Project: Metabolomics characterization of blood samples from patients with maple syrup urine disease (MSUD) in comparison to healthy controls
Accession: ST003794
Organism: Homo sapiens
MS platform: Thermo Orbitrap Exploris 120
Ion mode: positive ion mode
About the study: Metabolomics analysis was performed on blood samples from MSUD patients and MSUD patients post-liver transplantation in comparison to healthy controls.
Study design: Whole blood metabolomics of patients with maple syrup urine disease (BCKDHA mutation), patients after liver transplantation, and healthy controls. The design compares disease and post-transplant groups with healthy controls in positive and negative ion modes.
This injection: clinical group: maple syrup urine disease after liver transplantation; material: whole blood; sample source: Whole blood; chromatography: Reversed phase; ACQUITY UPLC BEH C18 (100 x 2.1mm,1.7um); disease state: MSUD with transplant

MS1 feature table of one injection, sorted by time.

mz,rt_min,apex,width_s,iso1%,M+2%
86.0965,0.81,1.6e5,4,-,-
104.0708,0.81,1.5e5,4,-,-
186.1124,0.81,1.5e5,2,-,-
270.0737,0.81,1.4e5,2,-,-
444.0316,0.81,1.4e5,6,-,-
204.0890,0.81,1.2e5,3,-,-
487.1494,0.81,1.1e5,1,-,-
154.0611,0.81,1.1e5,1,-,-
223.6340,0.82,3.1e5,2,-,-
219.1339,0.82,2.7e5,2,-,-
452.1334,0.82,2.1e5,2,-,-
173.0920,0.82,2.1e5,1,-,-
77.5676,0.82,2.0e5,1,-,-
217.1546,0.82,1.6e5,2,-,-
190.1267,0.82,1.4e5,1,-,-
269.1608,0.82,1.4e5,1,-,-
496.1440,0.82,1.4e5,2,-,-
332.0913,0.82,1.1e5,1,-,-
194.0481,0.82,1.1e5,2,-,-
87.0172,0.82,9.7e4,2,-,-
233.0668,0.82,1.2e6,4,13,-
293.0891,0.82,6.1e5,5,-,-
239.0201,0.82,5.6e5,2,17,-
97.0277,0.82,5.0e5,2,-,-
712.1128,0.82,3.4e5,2,-,-
350.1014,0.82,3.1e5,5,-,-
158.1175,0.82,2.6e5,2,-,-
207.9662,0.82,2.1e5,4,-,-
487.1165,0.82,1.6e5,4,-,-
724.0604,0.82,1.6e5,3,-,-
73.0648,0.82,1.5e5,6,-,-
493.0049,0.82,1.3e5,2,-,-
394.1124,0.82,1.3e5,4,-,-
142.0247,0.82,1.3e5,2,-,-
115.0504,0.82,1.2e5,2,-,-
477.0328,0.82,1.1e5,2,-,-
709.0810,0.82,1.1e5,2,-,-
249.1445,0.82,1.1e5,2,-,-
350.0515,0.83,1.2e6,4,-,-
185.0305,0.83,7.7e5,3,-,-
519.0525,0.83,3.3e5,4,-,-
87.2640,0.83,3.2e5,3,-,-
170.0326,0.83,3.0e5,3,-,-
176.1280,0.83,2.9e5,3,-,-
100.0759,0.83,2.3e5,41,-,-
226.0821,0.83,1.8e5,2,-,-
97.0290,0.83,1.8e5,3,-,-
226.0783,0.83,1.6e5,3,-,-
751.0208,0.83,1.6e5,4,-,-
249.0041,0.83,1.3e5,3,-,-
133.0496,0.83,1.2e5,2,-,-
268.0857,0.83,1.1e5,1,-,-
193.0020,0.83,4.9e5,3,-,-
119.0178,0.83,3.9e5,2,-,-
719.0846,0.83,3.5e5,4,-,-
128.0231,0.83,2.4e5,2,-,-
555.0298,0.83,2.4e5,2,-,-
753.0211,0.83,1.8e5,4,-,-
285.9933,0.83,1.7e5,2,-,-
377.0142,0.83,1.6e5,4,-,-
248.6292,0.83,1.6e5,4,-,-
187.9851,0.83,1.5e5,2,-,-
736.0529,0.83,1.2e5,4,-,-
571.0017,0.83,1.1e5,2,-,-
237.0280,0.83,1.1e5,2,-,-
565.5418,0.83,1.0e5,1,-,-
174.9913,0.84,4.8e5,3,-,-
405.0118,0.84,4.0e5,5,-,-
248.0064,0.84,3.6e5,2,27,-
491.9974,0.84,3.6e5,4,-,-
177.0243,0.84,3.5e5,3,-,-
689.0507,0.84,3.5e5,4,-,-
115.0285,0.84,3.3e5,2,-,-
214.5174,0.84,2.8e5,4,-,-
368.5294,0.84,2.5e5,2,-,-
716.0749,0.84,2.3e5,2,-,-
114.0735,0.84,2.3e5,4,-,-
642.1489,0.84,2.3e5,4,-,-
159.0138,0.84,2.0e5,3,-,-
461.9876,0.84,1.8e5,4,-,-
495.0058,0.84,1.8e5,3,-,-
686.1489,0.84,1.7e5,3,-,-
205.0287,0.84,1.6e5,3,-,-
94.5152,0.84,1.6e5,4,-,-
212.0148,0.84,1.5e5,4,-,-
88.0758,0.84,1.3e5,4,-,-
300.0842,0.84,1.3e5,4,-,-
139.5310,0.84,1.3e5,2,-,-
230.1135,0.84,1.0e5,4,-,-
694.0566,0.84,8.3e5,4,18,-
233.9820,0.84,5.9e5,3,-,-
251.9927,0.84,2.0e5,2,-,-
272.9695,0.84,1.8e5,3,-,-
247.0062,0.84,1.7e5,2,-,-
415.0011,0.84,1.2e5,5,-,-
176.0553,0.84,1.1e5,1,-,-
205.1200,0.84,5.2e5,4,-,-
357.0080,0.84,1.0e5,2,-,-
615.0137,0.85,2.1e5,4,-,-
188.0230,0.85,1.7e5,3,-,-
106.0233,0.85,1.2e5,3,-,-
85.0843,0.85,9.5e4,2,-,-
221.0588,0.85,6.8e5,3,-,-
103.5206,0.85,4.6e5,3,-,-
441.1106,0.85,2.8e5,3,-,-
425.2143,0.85,1.3e5,2,-,-
290.9801,0.85,1.2e5,4,-,-
270.9985,0.85,1.0e5,4,-,-
287.0235,0.85,1.0e5,2,-,-
223.5227,0.86,9.4e5,4,-,-
641.1453,0.86,9.0e5,4,-,-
368.0274,0.86,6.1e5,4,-,-
387.0103,0.86,5.9e5,4,-,-
169.0606,0.86,2.3e5,2,-,-
85.0286,0.86,2.0e5,4,-,-
549.5334,0.86,1.9e5,3,-,-
140.9872,0.86,1.9e5,4,-,-
409.9096,0.86,1.4e5,2,-,-
720.0875,0.86,1.3e5,4,-,-
370.3551,0.86,9.7e4,4,-,-
735.0482,0.86,3.9e5,4,-,-
375.5096,0.86,3.8e5,2,49,-
433.0067,0.86,2.5e5,4,-,-
142.0862,0.86,1.7e5,4,-,-
231.0313,0.86,1.4e5,4,-,-
447.9712,0.86,1.4e5,4,-,-
125.0598,0.86,1.3e5,3,-,-
230.9824,0.86,1.3e5,4,-,-
407.0450,0.86,1.1e5,4,-,-
204.1174,0.87,8.2e5,4,-,-
102.0550,0.87,1.9e5,1,-,-
332.5619,0.87,1.7e5,2,-,-
654.1406,0.87,1.4e5,2,-,-
590.0897,0.87,1.3e5,2,-,-
204.1179,0.87,6.0e5,2,-,-
124.0524,0.87,3.5e5,3,-,-
151.0577,0.87,3.4e5,2,-,-
180.6156,0.87,2.6e5,2,-,-
694.0849,0.87,1.8e5,2,-,-
131.0340,0.87,1.6e5,3,-,-
678.1205,0.87,1.6e5,3,-,-
271.6865,0.87,1.5e5,2,-,-
262.1283,0.87,1.2e5,3,-,-
218.7903,0.87,1.0e5,1,-,-
138.0429,0.88,1.2e6,2,-,-
259.0937,0.88,8.4e5,2,15,-
148.0427,0.88,6.1e5,3,-,-
290.0802,0.88,4.5e5,2,-,-
307.0836,0.88,4.5e5,2,-,-
72.9046,0.88,4.3e5,1,-,-
404.2360,0.88,4.3e5,40,-,-
963.2220,0.88,2.9e5,1,38,-
280.1389,0.88,2.5e5,4,-,-
221.5606,0.88,1.9e5,3,-,-
146.0270,0.88,1.5e5,3,-,-
245.0590,0.88,1.4e5,2,-,-
461.2720,0.88,1.3e5,2,-,-
152.0706,0.88,1.3e5,6,-,-
300.2029,0.88,1.3e5,3,-,-
199.6416,0.88,1.2e5,1,-,-
378.1147,0.88,1.1e5,2,-,-
428.0276,0.88,1.1e5,6,-,-
163.0601,0.88,1.0e5,2,-,-
77.2739,0.88,9.9e4,2,-,-
282.1195,0.88,1.1e6,2,11,-
306.0932,0.88,7.7e5,2,13,-
77.0231,0.88,6.8e5,2,-,-
233.0590,0.88,6.6e5,2,-,-
231.1394,0.88,6.4e5,2,-,-
655.1548,0.88,5.8e5,1,-,-
332.0751,0.88,5.4e5,2,-,-
251.0695,0.88,4.6e5,2,-,-
84.0438,0.88,4.0e5,2,-,-
162.0217,0.88,3.3e5,1,-,-
76.0211,0.88,3.2e5,2,-,-
444.1297,0.88,2.8e5,2,-,-
291.0642,0.88,2.6e5,2,-,-
199.1132,0.88,2.3e5,1,-,-
278.0805,0.88,2.2e5,1,-,-
613.1769,0.88,1.9e5,2,-,-
201.1233,0.88,1.6e5,2,-,-
77.0224,0.88,1.6e5,3,-,-
170.0811,0.88,1.6e5,9,-,-
181.4601,0.88,1.6e5,2,-,-
351.1582,0.88,1.3e5,1,-,-
209.1120,0.88,1.3e5,1,-,-
406.1455,0.88,1.1e5,2,-,-
186.1362,0.88,1.0e5,2,-,-
263.0873,0.88,9.9e4,4,-,-
311.0840,0.88,9.8e4,2,-,-
340.0805,0.88,9.6e4,3,-,-
102.1279,0.89,7.1e5,2,-,-
166.0723,0.89,6.7e5,2,-,-
600.1819,0.89,5.9e5,2,30,-
214.6469,0.89,5.8e5,2,18,-
159.0277,0.89,5.2e5,4,-,-
200.0916,0.89,4.8e5,2,-,-
234.0971,0.89,3.9e5,2,-,-
231.0975,0.89,3.9e5,2,-,-
175.0017,0.89,3.7e5,3,-,-
